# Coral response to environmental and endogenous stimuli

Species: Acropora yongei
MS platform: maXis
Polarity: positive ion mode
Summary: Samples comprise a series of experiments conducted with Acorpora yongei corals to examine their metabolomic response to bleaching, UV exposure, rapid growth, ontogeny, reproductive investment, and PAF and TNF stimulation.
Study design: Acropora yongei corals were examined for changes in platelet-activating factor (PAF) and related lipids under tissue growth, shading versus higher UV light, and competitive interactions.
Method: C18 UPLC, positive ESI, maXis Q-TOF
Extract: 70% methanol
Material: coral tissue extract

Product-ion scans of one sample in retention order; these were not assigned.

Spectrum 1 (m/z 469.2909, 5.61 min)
107.084 <13>, 120.079 <10>, 133.102 <16>, 135.118 <11>, 137.132 <14>, 155.061 <11>, 163.070 <10>, 177.087 <10>, 179.029 <10>, 181.160 <12>, 184.073 <100>, 185.074 <22>, 186.083 <11>, 195.098 <13>, 207.099 <12>, 223.097 <11>, 224.088 <14>, 226.936 <9>, 233.115 <12>, 271.118 <12>, 291.897 <10>, 297.105 <13>, 307.220 <10>, 317.011 <10>, 319.180 <9>, 324.234 <14>, 328.856 <14>, 331.865 <12>, 332.192 <10>, 336.949 <10>, 339.401 <16>, 372.179 <10>, 389.267 <12>, 392.336 <11>, 438.753 <17>, 467.299 <10>

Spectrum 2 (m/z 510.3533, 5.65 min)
104.107 <80>, 132.098 <85>, 136.085 <68>, 137.092 <85>, 141.087 <85>, 163.106 <75>, 173.030 <73>, 176.078 <82>, 178.122 <63>, 179.109 <63>, 187.153 <70>, 209.111 <70>, 221.117 <63>, 237.110 <66>, 237.144 <72>, 242.035 <76>, 263.169 <76>, 279.895 <72>, 305.128 <62>, 308.911 <82>, 319.177 <82>, 336.191 <79>, 344.100 <82>, 351.255 <68>, 363.280 <79>, 364.799 <66>, 366.828 <65>, 375.265 <65>, 398.403 <100>, 404.865 <66>, 406.219 <92>, 409.201 <79>, 409.801 <66>, 422.794 <93>, 425.044 <66>, 451.235 <75>

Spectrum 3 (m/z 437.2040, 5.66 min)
91.050 <88>, 99.027 <62>, 135.080 <70>, 153.029 <100>, 155.076 <63>, 164.055 <86>, 169.115 <67>, 175.149 <56>, 177.011 <68>, 181.088 <64>, 206.062 <60>, 235.137 <64>, 239.168 <60>, 246.093 <62>, 249.187 <62>, 264.129 <60>, 299.061 <77>, 303.118 <97>, 303.996 <74>, 308.195 <62>, 313.148 <88>, 316.881 <64>, 317.214 <85>, 320.227 <66>, 321.161 <59>, 335.199 <74>, 344.832 <58>, 347.175 <63>, 355.145 <71>, 375.215 <62>, 379.239 <58>, 387.218 <56>, 395.236 <64>, 421.200 <74>, 435.187 <85>, 435.276 <59>

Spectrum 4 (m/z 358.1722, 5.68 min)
97.027 <12>, 116.989 <14>, 131.003 <16>, 135.110 <13>, 147.030 <42>, 149.013 <15>, 156.036 <100>, 158.997 <15>, 171.023 <12>, 177.090 <16>, 187.017 <12>, 189.009 <23>, 191.021 <12>, 198.042 <12>, 200.042 <15>, 201.010 <12>, 207.010 <12>, 219.018 <12>, 219.053 <13>, 225.058 <14>, 228.056 <27>, 230.051 <12>, 237.063 <14>, 238.061 <12>, 265.110 <15>, 268.106 <14>, 275.042 <15>, 277.136 <40>, 279.039 <22>, 279.140 <14>, 294.061 <12>, 300.163 <12>, 311.065 <13>, 312.141 <13>, 317.181 <22>, 358.168 <24>

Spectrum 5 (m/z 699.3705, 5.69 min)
123.136 <74>, 123.941 <62>, 137.097 <62>, 173.133 <78>, 175.142 <61>, 185.049 <54>, 201.161 <64>, 213.167 <73>, 227.183 <65>, 252.146 <68>, 257.228 <73>, 335.218 <55>, 353.209 <54>, 355.153 <65>, 358.661 <57>, 375.231 <57>, 381.234 <55>, 411.904 <62>, 431.341 <70>, 448.083 <58>, 449.238 <70>, 471.082 <55>, 480.174 <68>, 488.109 <74>, 533.012 <65>, 533.278 <100>, 537.243 <86>, 540.264 <66>, 549.243 <55>, 572.063 <57>, 575.185 <54>, 589.221 <65>, 600.814 <57>, 621.323 <57>, 625.770 <61>, 697.451 <88>

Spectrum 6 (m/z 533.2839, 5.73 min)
123.043 <75>, 130.932 <82>, 137.041 <72>, 185.076 <82>, 190.998 <68>, 213.120 <88>, 221.117 <94>, 237.113 <68>, 261.043 <74>, 264.077 <88>, 267.155 <58>, 275.125 <76>, 278.891 <60>, 294.894 <89>, 297.072 <86>, 298.910 <75>, 300.981 <100>, 307.092 <86>, 329.189 <65>, 331.189 <62>, 347.253 <81>, 351.307 <64>, 359.011 <88>, 365.123 <69>, 365.168 <85>, 372.887 <67>, 440.862 <78>, 450.830 <68>, 459.273 <65>, 476.223 <69>, 490.935 <65>, 496.259 <61>, 518.243 <67>, 530.286 <82>, 530.401 <81>, 530.969 <65>

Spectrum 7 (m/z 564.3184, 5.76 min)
91.056 <7>, 104.036 <6>, 104.105 <6>, 105.068 <6>, 107.084 <9>, 111.038 <7>, 117.074 <6>, 121.104 <7>, 131.083 <6>, 146.982 <100>, 165.005 <7>, 171.094 <6>, 179.107 <5>, 184.074 <5>, 205.115 <6>, 211.144 <6>, 212.053 <6>, 219.012 <6>, 240.100 <10>, 264.060 <8>, 265.172 <6>, 270.124 <5>, 319.193 <5>, 320.068 <6>, 359.257 <50>, 360.261 <8>, 381.240 <40>, 382.245 <17>, 417.216 <5>, 425.234 <6>, 461.204 <9>, 477.167 <6>, 505.233 <60>, 506.237 <25>, 507.228 <12>, 561.300 <7>

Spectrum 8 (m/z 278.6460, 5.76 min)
100.989 <35>, 109.102 <69>, 124.998 <75>, 130.028 <36>, 131.002 <29>, 136.925 <33>, 139.003 <29>, 139.029 <26>, 148.094 <27>, 149.011 <27>, 149.101 <34>, 156.978 <26>, 163.954 <49>, 166.062 <40>, 169.054 <27>, 170.041 <52>, 172.061 <37>, 177.088 <38>, 179.048 <32>, 181.032 <50>, 184.074 <100>, 188.105 <31>, 189.018 <28>, 190.103 <32>, 191.082 <31>, 192.955 <35>, 199.063 <30>, 207.023 <27>, 208.002 <33>, 217.942 <28>, 218.121 <32>, 222.104 <40>, 231.021 <32>, 235.134 <29>, 240.099 <38>, 241.106 <27>

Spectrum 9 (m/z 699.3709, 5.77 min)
104.103 <54>, 126.029 <55>, 165.128 <50>, 181.083 <50>, 184.079 <62>, 225.154 <45>, 237.141 <50>, 240.096 <45>, 243.177 <51>, 268.217 <62>, 272.964 <46>, 277.116 <48>, 293.052 <49>, 312.153 <45>, 325.115 <46>, 329.157 <46>, 331.132 <50>, 347.191 <46>, 359.257 <50>, 364.215 <55>, 379.294 <46>, 396.072 <56>, 404.153 <46>, 417.273 <48>, 430.268 <48>, 438.830 <45>, 456.077 <46>, 456.217 <49>, 468.205 <50>, 482.502 <46>, 530.269 <48>, 532.255 <45>, 533.787 <100>, 546.811 <47>, 564.300 <53>, 565.315 <71>

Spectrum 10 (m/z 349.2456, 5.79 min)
91.052 <30>, 93.070 <33>, 105.069 <66>, 115.052 <27>, 117.070 <56>, 119.085 <96>, 121.063 <34>, 123.118 <23>, 129.070 <100>, 131.085 <63>, 133.101 <71>, 135.116 <40>, 141.070 <23>, 143.086 <64>, 145.102 <94>, 147.118 <52>, 155.030 <22>, 155.087 <32>, 157.102 <37>, 159.115 <60>, 160.123 <28>, 165.072 <35>, 171.115 <23>, 173.132 <52>, 175.147 <24>, 183.118 <23>, 187.148 <34>, 189.126 <23>, 201.123 <24>, 201.164 <24>, 213.167 <35>, 215.181 <73>, 216.184 <25>, 229.199 <25>, 240.176 <27>, 257.189 <35>

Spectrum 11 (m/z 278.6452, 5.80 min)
98.977 <21>, 100.985 <19>, 105.072 <19>, 108.089 <24>, 109.102 <21>, 112.991 <20>, 118.032 <25>, 119.083 <36>, 123.113 <18>, 131.000 <100>, 134.939 <19>, 138.989 <21>, 156.038 <24>, 158.033 <20>, 159.001 <19>, 159.024 <20>, 160.083 <21>, 161.014 <21>, 162.106 <21>, 163.015 <20>, 166.939 <23>, 175.021 <21>, 177.091 <20>, 179.088 <19>, 183.925 <21>, 184.074 <19>, 189.018 <20>, 191.024 <30>, 193.059 <21>, 200.059 <19>, 200.149 <18>, 207.038 <21>, 216.182 <19>, 230.946 <21>, 233.031 <30>, 261.153 <20>

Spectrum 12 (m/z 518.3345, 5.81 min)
105.070 <11>, 108.088 <10>, 124.999 <14>, 125.047 <11>, 137.090 <10>, 146.979 <14>, 166.060 <12>, 170.012 <10>, 181.080 <12>, 184.074 <100>, 184.100 <13>, 188.118 <14>, 199.033 <11>, 222.127 <10>, 229.861 <9>, 243.207 <12>, 249.162 <13>, 258.109 <11>, 260.221 <11>, 264.139 <12>, 276.133 <9>, 311.056 <9>, 315.088 <12>, 321.158 <8>, 339.047 <13>, 352.928 <11>, 380.194 <9>, 401.959 <11>, 421.303 <8>, 440.211 <13>, 457.261 <11>, 459.235 <10>, 461.239 <9>, 471.025 <13>, 473.300 <11>, 498.274 <11>

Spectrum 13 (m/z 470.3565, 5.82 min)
97.988 <14>, 117.056 <15>, 123.116 <18>, 134.103 <21>, 135.110 <14>, 147.117 <22>, 162.119 <14>, 176.966 <15>, 177.096 <14>, 185.076 <19>, 187.151 <14>, 197.075 <14>, 203.184 <13>, 210.092 <23>, 211.954 <15>, 214.098 <19>, 214.255 <12>, 228.984 <13>, 233.992 <14>, 235.016 <16>, 236.150 <100>, 237.154 <39>, 239.091 <13>, 245.108 <15>, 247.209 <21>, 268.165 <20>, 276.129 <14>, 294.218 <12>, 307.148 <15>, 316.956 <13>, 320.976 <12>, 322.214 <18>, 345.095 <13>, 385.232 <19>, 409.214 <13>, 452.336 <19>

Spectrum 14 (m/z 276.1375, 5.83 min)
91.054 <21>, 95.083 <35>, 105.068 <35>, 117.017 <19>, 125.018 <26>, 131.001 <100>, 133.056 <19>, 133.100 <20>, 135.117 <22>, 141.035 <22>, 147.026 <22>, 149.008 <35>, 152.947 <20>, 153.095 <19>, 156.036 <77>, 158.992 <25>, 159.077 <21>, 167.022 <24>, 167.085 <20>, 170.961 <21>, 184.076 <38>, 185.082 <21>, 186.957 <20>, 189.020 <20>, 192.961 <22>, 197.102 <26>, 201.045 <24>, 206.036 <20>, 211.074 <20>, 217.041 <21>, 218.032 <19>, 219.018 <24>, 230.927 <21>, 233.025 <25>, 234.964 <23>, 269.114 <19>

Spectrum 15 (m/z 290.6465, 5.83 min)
101.945 <16>, 104.106 <43>, 107.085 <17>, 112.988 <35>, 113.993 <17>, 117.069 <17>, 130.999 <18>, 133.965 <14>, 141.075 <17>, 144.096 <17>, 148.038 <17>, 148.065 <15>, 149.025 <14>, 149.133 <16>, 149.977 <17>, 157.113 <14>, 162.947 <16>, 180.961 <25>, 181.025 <18>, 182.035 <18>, 184.075 <100>, 197.046 <14>, 204.938 <18>, 207.894 <15>, 210.968 <21>, 216.984 <14>, 226.018 <17>, 231.075 <14>, 240.030 <14>, 243.167 <21>, 244.973 <17>, 251.023 <17>, 251.151 <16>, 252.092 <31>, 269.921 <16>, 285.117 <16>

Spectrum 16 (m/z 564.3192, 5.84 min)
104.106 <47>, 105.117 <13>, 106.115 <11>, 113.060 <10>, 129.051 <10>, 146.982 <14>, 171.125 <11>, 193.086 <10>, 206.925 <10>, 206.974 <11>, 208.000 <9>, 212.911 <9>, 213.033 <12>, 223.098 <10>, 225.064 <10>, 226.943 <10>, 233.113 <10>, 236.926 <9>, 240.101 <16>, 246.045 <9>, 246.158 <12>, 293.174 <10>, 302.070 <11>, 307.228 <11>, 352.872 <12>, 359.263 <10>, 382.250 <13>, 459.197 <10>, 461.212 <10>, 477.178 <13>, 501.277 <10>, 503.306 <13>, 504.208 <10>, 505.232 <100>, 506.233 <37>, 544.254 <11>

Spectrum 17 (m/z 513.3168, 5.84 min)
94.072 <24>, 104.106 <100>, 105.070 <25>, 105.106 <23>, 106.070 <25>, 121.060 <21>, 123.077 <22>, 123.112 <26>, 129.072 <21>, 132.101 <69>, 137.144 <20>, 159.009 <20>, 159.113 <47>, 161.136 <25>, 171.115 <25>, 175.146 <38>, 177.125 <23>, 178.104 <30>, 179.114 <23>, 186.136 <22>, 207.140 <21>, 211.071 <23>, 223.202 <21>, 248.020 <20>, 248.117 <24>, 258.109 <22>, 259.207 <41>, 260.213 <38>, 261.200 <21>, 291.171 <26>, 298.927 <23>, 307.085 <21>, 307.148 <22>, 343.138 <22>, 419.992 <23>, 511.286 <57>

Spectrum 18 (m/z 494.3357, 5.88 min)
104.106 <60>, 106.076 <8>, 124.998 <8>, 131.087 <9>, 137.060 <10>, 149.139 <8>, 163.142 <8>, 184.073 <100>, 185.080 <9>, 187.014 <9>, 205.154 <8>, 225.064 <8>, 242.200 <10>, 284.919 <10>, 294.095 <8>, 311.261 <10>, 313.200 <8>, 313.272 <7>, 326.163 <10>, 330.125 <8>, 333.240 <9>, 346.160 <7>, 351.972 <8>, 353.220 <11>, 359.301 <7>, 365.203 <8>, 375.258 <7>, 395.323 <8>, 406.276 <20>, 410.898 <9>, 432.768 <10>, 437.130 <8>, 449.888 <8>, 475.293 <9>, 476.316 <10>, 492.291 <8>

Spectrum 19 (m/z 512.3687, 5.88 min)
99.045 <33>, 103.034 <31>, 104.106 <100>, 107.085 <31>, 119.091 <30>, 121.101 <37>, 125.023 <38>, 132.102 <56>, 136.128 <36>, 143.085 <38>, 147.115 <54>, 159.119 <63>, 161.132 <63>, 163.106 <32>, 164.152 <34>, 171.117 <48>, 175.147 <54>, 176.115 <31>, 176.146 <54>, 185.130 <31>, 193.124 <30>, 203.152 <35>, 218.167 <34>, 231.205 <31>, 232.147 <32>, 241.191 <75>, 242.163 <31>, 242.953 <33>, 248.933 <36>, 259.206 <51>, 277.142 <31>, 331.167 <34>, 351.257 <41>, 359.675 <31>, 411.253 <30>, 468.364 <31>

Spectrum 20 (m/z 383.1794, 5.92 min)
107.047 <23>, 109.025 <23>, 109.106 <25>, 123.037 <25>, 123.079 <28>, 142.999 <26>, 147.028 <29>, 156.034 <100>, 158.995 <37>, 164.082 <25>, 167.031 <29>, 177.053 <25>, 177.125 <25>, 182.048 <25>, 185.008 <26>, 198.053 <43>, 201.003 <26>, 201.126 <24>, 202.169 <22>, 209.089 <23>, 215.019 <25>, 219.049 <26>, 221.116 <52>, 228.058 <87>, 237.059 <24>, 242.125 <24>, 259.057 <31>, 261.030 <46>, 293.049 <25>, 295.072 <38>, 302.147 <72>, 323.143 <22>, 338.153 <22>, 345.076 <23>, 360.248 <38>, 367.195 <40>

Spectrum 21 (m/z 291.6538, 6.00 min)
104.104 <83>, 111.974 <27>, 111.998 <24>, 112.989 <54>, 120.096 <26>, 124.999 <45>, 135.010 <23>, 136.116 <27>, 139.026 <57>, 151.996 <23>, 162.093 <24>, 162.946 <27>, 166.059 <42>, 168.095 <24>, 177.043 <25>, 180.958 <41>, 181.026 <44>, 184.074 <100>, 191.072 <23>, 191.102 <22>, 192.954 <32>, 196.048 <33>, 206.099 <27>, 211.146 <24>, 226.039 <27>, 226.958 <30>, 235.947 <24>, 237.174 <24>, 240.100 <54>, 245.086 <24>, 250.086 <29>, 253.221 <25>, 259.005 <23>, 265.121 <25>, 267.100 <27>, 283.138 <25>

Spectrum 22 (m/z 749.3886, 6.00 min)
104.105 <100>, 267.165 <46>, 285.184 <62>, 295.113 <91>, 319.153 <46>, 328.926 <57>, 335.181 <58>, 343.123 <52>, 354.208 <64>, 375.189 <59>, 392.854 <68>, 407.259 <57>, 411.842 <64>, 437.193 <72>, 461.250 <75>, 466.174 <46>, 475.263 <55>, 478.810 <36>, 484.308 <84>, 493.589 <81>, 502.525 <64>, 512.789 <90>, 523.425 <59>, 542.319 <30>, 551.371 <78>, 574.755 <43>, 587.355 <80>, 589.293 <36>, 601.111 <51>, 621.238 <36>, 632.754 <70>, 653.140 <33>, 691.319 <52>, 729.395 <35>, 745.348 <94>, 747.376 <30>

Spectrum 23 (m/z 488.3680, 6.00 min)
104.106 <100>, 105.108 <14>, 111.983 <15>, 121.065 <18>, 127.009 <15>, 132.103 <65>, 150.128 <20>, 155.106 <14>, 163.111 <12>, 167.144 <18>, 184.071 <14>, 194.890 <12>, 198.070 <14>, 227.111 <13>, 232.888 <14>, 233.113 <19>, 237.220 <13>, 240.096 <18>, 252.152 <12>, 256.905 <12>, 261.094 <14>, 264.058 <14>, 273.069 <14>, 284.127 <15>, 291.198 <20>, 295.859 <14>, 295.955 <18>, 326.192 <14>, 348.118 <14>, 358.189 <14>, 377.184 <14>, 403.225 <16>, 430.254 <12>, 433.302 <12>, 440.831 <13>, 453.250 <14>

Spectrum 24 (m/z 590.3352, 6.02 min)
92.975 <3>, 104.107 <12>, 109.097 <4>, 146.981 <100>, 147.116 <4>, 147.985 <6>, 159.119 <4>, 161.094 <4>, 164.989 <3>, 165.163 <4>, 184.108 <4>, 221.019 <4>, 259.197 <3>, 297.075 <5>, 302.077 <4>, 308.006 <4>, 385.272 <48>, 386.273 <15>, 395.184 <4>, 399.250 <3>, 402.653 <4>, 405.295 <9>, 406.291 <4>, 407.252 <46>, 408.256 <10>, 417.255 <4>, 452.910 <4>, 468.794 <4>, 487.231 <4>, 491.247 <4>, 530.968 <4>, 531.248 <72>, 532.250 <31>, 533.249 <4>, 535.255 <4>, 550.310 <4>

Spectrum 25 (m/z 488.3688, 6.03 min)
104.108 <100>, 105.108 <50>, 131.005 <63>, 132.103 <36>, 150.127 <41>, 157.103 <45>, 171.085 <50>, 173.132 <38>, 184.078 <40>, 191.061 <41>, 194.013 <36>, 197.879 <42>, 221.087 <55>, 227.129 <58>, 237.165 <40>, 240.101 <48>, 252.063 <55>, 273.891 <44>, 277.231 <39>, 281.108 <44>, 293.167 <35>, 299.140 <49>, 304.909 <24>, 310.852 <32>, 312.144 <53>, 336.103 <42>, 361.117 <34>, 367.197 <40>, 375.226 <35>, 378.054 <40>, 393.137 <41>, 404.312 <24>, 416.410 <39>, 434.292 <52>, 453.236 <48>, 478.922 <43>

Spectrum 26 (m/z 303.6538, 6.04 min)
91.050 <21>, 98.985 <22>, 102.924 <26>, 104.107 <61>, 112.988 <26>, 117.069 <29>, 122.010 <24>, 125.000 <31>, 130.021 <24>, 131.003 <27>, 135.045 <31>, 145.098 <32>, 151.146 <23>, 166.061 <43>, 168.041 <29>, 180.957 <23>, 181.021 <39>, 184.074 <99>, 189.097 <26>, 192.193 <24>, 210.964 <31>, 212.236 <100>, 217.055 <44>, 228.981 <27>, 229.065 <28>, 235.119 <22>, 240.101 <37>, 241.071 <22>, 243.065 <22>, 256.105 <29>, 258.048 <24>, 259.992 <21>, 264.064 <22>, 270.926 <26>, 286.904 <26>, 295.151 <26>

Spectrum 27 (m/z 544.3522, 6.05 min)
93.067 <6>, 104.107 <12>, 119.084 <6>, 137.051 <6>, 146.982 <6>, 153.095 <7>, 157.108 <8>, 176.987 <6>, 184.035 <6>, 184.074 <100>, 185.075 <12>, 195.004 <7>, 199.063 <6>, 201.163 <6>, 241.930 <7>, 245.082 <7>, 247.130 <7>, 250.162 <7>, 303.154 <7>, 337.273 <6>, 363.926 <8>, 385.270 <7>, 386.474 <7>, 386.874 <7>, 404.249 <7>, 407.159 <7>, 433.932 <9>, 434.961 <8>, 459.180 <6>, 483.245 <12>, 484.258 <6>, 485.185 <9>, 505.233 <18>, 510.232 <6>, 526.315 <6>, 527.321 <6>

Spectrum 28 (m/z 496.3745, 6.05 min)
96.088 <13>, 108.088 <14>, 109.106 <12>, 113.058 <14>, 121.067 <16>, 137.092 <12>, 162.020 <15>, 166.129 <12>, 184.073 <15>, 209.075 <17>, 219.097 <11>, 219.174 <14>, 236.150 <100>, 237.153 <22>, 238.147 <16>, 267.165 <13>, 279.127 <16>, 287.154 <12>, 291.018 <16>, 297.882 <13>, 308.943 <12>, 314.805 <11>, 323.154 <12>, 351.162 <12>, 359.811 <13>, 362.428 <17>, 375.142 <12>, 391.061 <13>, 425.282 <12>, 439.167 <11>, 441.828 <13>, 453.212 <11>, 461.293 <11>, 463.309 <11>, 478.355 <20>, 479.232 <13>

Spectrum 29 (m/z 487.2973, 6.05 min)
107.966 <61>, 127.007 <63>, 149.098 <59>, 162.098 <67>, 162.981 <80>, 165.130 <72>, 169.157 <54>, 184.000 <63>, 184.089 <55>, 185.036 <86>, 190.119 <87>, 192.138 <67>, 195.182 <75>, 220.147 <93>, 222.083 <70>, 225.061 <62>, 230.156 <63>, 235.141 <57>, 239.094 <50>, 255.115 <51>, 267.090 <80>, 273.902 <82>, 316.995 <67>, 327.923 <57>, 339.106 <61>, 343.180 <100>, 347.168 <54>, 359.101 <59>, 365.085 <57>, 375.212 <67>, 385.849 <51>, 391.077 <71>, 398.837 <57>, 426.235 <75>, 484.352 <49>, 484.987 <70>

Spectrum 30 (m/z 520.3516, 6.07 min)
97.064 <12>, 104.106 <41>, 107.962 <12>, 114.037 <17>, 115.081 <11>, 120.088 <14>, 143.108 <17>, 147.117 <27>, 159.122 <11>, 169.983 <11>, 172.120 <16>, 184.074 <100>, 186.076 <12>, 193.082 <24>, 194.088 <13>, 240.104 <12>, 251.167 <13>, 261.187 <13>, 289.133 <11>, 293.171 <12>, 301.921 <14>, 306.029 <11>, 321.900 <17>, 323.143 <16>, 337.276 <11>, 363.212 <11>, 371.301 <14>, 372.875 <13>, 385.473 <12>, 404.853 <14>, 431.340 <12>, 452.961 <16>, 461.237 <11>, 461.305 <11>, 502.319 <14>, 518.324 <12>

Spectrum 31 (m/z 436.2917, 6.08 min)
80.937 <17>, 100.073 <16>, 103.015 <19>, 121.102 <15>, 136.016 <13>, 155.007 <19>, 158.969 <13>, 159.052 <20>, 167.108 <17>, 184.076 <15>, 192.072 <14>, 195.029 <16>, 198.112 <13>, 229.071 <18>, 243.133 <13>, 249.149 <15>, 251.164 <16>, 262.192 <14>, 264.267 <100>, 265.268 <15>, 273.029 <16>, 282.279 <30>, 291.191 <16>, 299.150 <13>, 302.921 <27>, 306.207 <13>, 307.165 <19>, 321.892 <17>, 340.074 <13>, 347.216 <13>, 351.139 <14>, 357.233 <19>, 362.251 <17>, 367.202 <15>, 373.314 <16>, 389.295 <15>

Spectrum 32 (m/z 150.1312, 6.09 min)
91.053 <4>, 106.065 <3>, 107.073 <4>, 118.064 <3>, 120.080 <16>, 134.096 <45>, 135.104 <100>, 136.106 <9>, 150.127 <16>

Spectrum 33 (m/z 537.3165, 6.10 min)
104.107 <100>, 117.069 <41>, 123.041 <54>, 132.096 <52>, 140.070 <39>, 163.149 <48>, 167.074 <39>, 221.031 <42>, 275.154 <39>, 277.139 <47>, 281.135 <46>, 282.090 <44>, 292.227 <43>, 295.178 <38>, 303.153 <43>, 315.027 <39>, 315.137 <39>, 349.195 <38>, 353.027 <44>, 365.126 <40>, 365.267 <38>, 374.807 <42>, 375.878 <47>, 377.265 <39>, 393.213 <43>, 413.827 <46>, 423.316 <37>, 442.095 <42>, 450.115 <39>, 451.340 <50>, 458.326 <41>, 468.966 <40>, 477.373 <53>, 478.313 <62>, 528.948 <39>, 535.352 <39>

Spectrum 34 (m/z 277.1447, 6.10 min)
97.026 <18>, 97.101 <24>, 99.986 <17>, 101.058 <32>, 109.022 <22>, 112.986 <16>, 118.029 <22>, 125.060 <19>, 131.002 <81>, 131.039 <17>, 133.100 <21>, 146.998 <20>, 147.028 <23>, 149.011 <32>, 152.945 <21>, 156.037 <100>, 158.995 <18>, 159.968 <21>, 162.937 <26>, 164.073 <22>, 167.002 <19>, 170.960 <24>, 170.999 <17>, 174.079 <25>, 187.104 <17>, 192.961 <17>, 195.894 <22>, 197.030 <17>, 211.989 <19>, 227.021 <19>, 230.000 <25>, 232.171 <21>, 236.149 <21>, 259.082 <20>, 259.181 <20>, 267.090 <17>

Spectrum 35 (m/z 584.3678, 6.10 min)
98.063 <11>, 104.104 <15>, 105.108 <15>, 125.020 <11>, 178.093 <12>, 181.029 <13>, 184.076 <23>, 194.091 <13>, 246.143 <11>, 248.048 <13>, 279.127 <10>, 280.108 <12>, 281.092 <11>, 283.111 <12>, 303.150 <11>, 304.155 <12>, 311.189 <12>, 334.875 <12>, 342.158 <10>, 364.149 <15>, 367.199 <10>, 368.194 <10>, 402.945 <13>, 409.881 <13>, 426.266 <11>, 505.205 <11>, 520.297 <11>, 525.285 <100>, 526.285 <43>, 527.439 <10>, 550.329 <11>, 551.286 <11>, 551.324 <11>, 554.768 <11>, 563.389 <13>, 564.358 <10>

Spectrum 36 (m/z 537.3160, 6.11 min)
104.109 <61>, 128.119 <80>, 132.102 <57>, 179.106 <65>, 185.039 <69>, 215.176 <100>, 217.090 <81>, 220.144 <85>, 224.140 <59>, 235.098 <65>, 256.924 <53>, 273.082 <55>, 282.087 <73>, 285.003 <65>, 295.198 <60>, 307.224 <77>, 332.414 <81>, 336.793 <64>, 351.139 <59>, 357.158 <59>, 375.852 <56>, 377.010 <91>, 383.210 <81>, 391.140 <61>, 393.126 <61>, 402.035 <56>, 407.199 <56>, 419.217 <77>, 433.211 <73>, 443.859 <56>, 468.962 <63>, 506.046 <56>, 511.266 <63>, 534.358 <59>, 535.288 <56>, 535.346 <63>

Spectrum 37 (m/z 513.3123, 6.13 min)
105.000 <89>, 121.095 <89>, 133.107 <98>, 149.018 <62>, 149.098 <88>, 154.200 <76>, 176.152 <74>, 177.162 <77>, 203.087 <65>, 209.043 <62>, 211.094 <70>, 230.978 <67>, 240.089 <91>, 253.136 <77>, 262.224 <94>, 301.219 <62>, 304.909 <91>, 309.170 <85>, 312.887 <82>, 313.070 <68>, 365.084 <100>, 365.678 <70>, 401.229 <67>, 401.317 <71>, 407.247 <67>, 411.846 <79>, 425.380 <76>, 431.291 <83>, 433.136 <64>, 438.141 <70>, 451.256 <74>, 451.362 <85>, 495.775 <71>, 497.239 <73>, 505.183 <86>, 511.199 <67>

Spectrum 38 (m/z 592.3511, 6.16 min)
104.105 <12>, 124.043 <11>, 125.003 <16>, 135.116 <13>, 146.982 <100>, 164.995 <11>, 173.017 <13>, 184.073 <13>, 187.140 <14>, 204.041 <10>, 207.983 <13>, 208.003 <14>, 239.174 <10>, 250.146 <10>, 279.203 <10>, 294.057 <12>, 309.125 <16>, 321.158 <13>, 335.148 <21>, 381.825 <10>, 387.291 <74>, 393.186 <13>, 409.267 <56>, 410.271 <19>, 412.756 <10>, 430.085 <10>, 433.799 <12>, 446.467 <11>, 505.228 <12>, 507.252 <13>, 510.884 <10>, 532.260 <11>, 533.264 <100>, 533.370 <10>, 534.272 <10>, 559.273 <15>

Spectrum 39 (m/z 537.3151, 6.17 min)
104.106 <51>, 131.089 <53>, 136.046 <41>, 137.062 <49>, 151.070 <50>, 179.104 <100>, 181.083 <63>, 183.132 <45>, 189.124 <50>, 191.108 <63>, 192.953 <42>, 221.043 <46>, 232.976 <44>, 235.067 <49>, 273.082 <52>, 279.117 <94>, 279.173 <41>, 285.218 <47>, 294.177 <67>, 295.154 <49>, 304.159 <55>, 311.151 <45>, 352.379 <50>, 365.184 <63>, 404.865 <50>, 405.278 <44>, 423.814 <43>, 447.266 <53>, 461.308 <40>, 482.234 <42>, 496.840 <48>, 517.323 <42>, 520.396 <41>, 520.429 <57>, 525.307 <44>, 534.308 <44>

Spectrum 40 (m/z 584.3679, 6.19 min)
104.106 <14>, 107.974 <14>, 117.030 <13>, 125.096 <12>, 153.135 <12>, 164.926 <13>, 171.021 <15>, 184.071 <14>, 197.047 <13>, 243.942 <13>, 265.217 <14>, 267.986 <12>, 288.204 <12>, 293.212 <13>, 320.112 <14>, 333.053 <15>, 335.123 <12>, 361.251 <14>, 363.175 <13>, 368.210 <14>, 370.880 <12>, 386.404 <17>, 396.127 <12>, 415.165 <14>, 417.163 <14>, 431.871 <12>, 456.906 <13>, 477.548 <13>, 481.256 <24>, 492.193 <12>, 498.088 <15>, 505.206 <12>, 525.279 <100>, 526.279 <32>, 568.323 <15>, 582.274 <15>
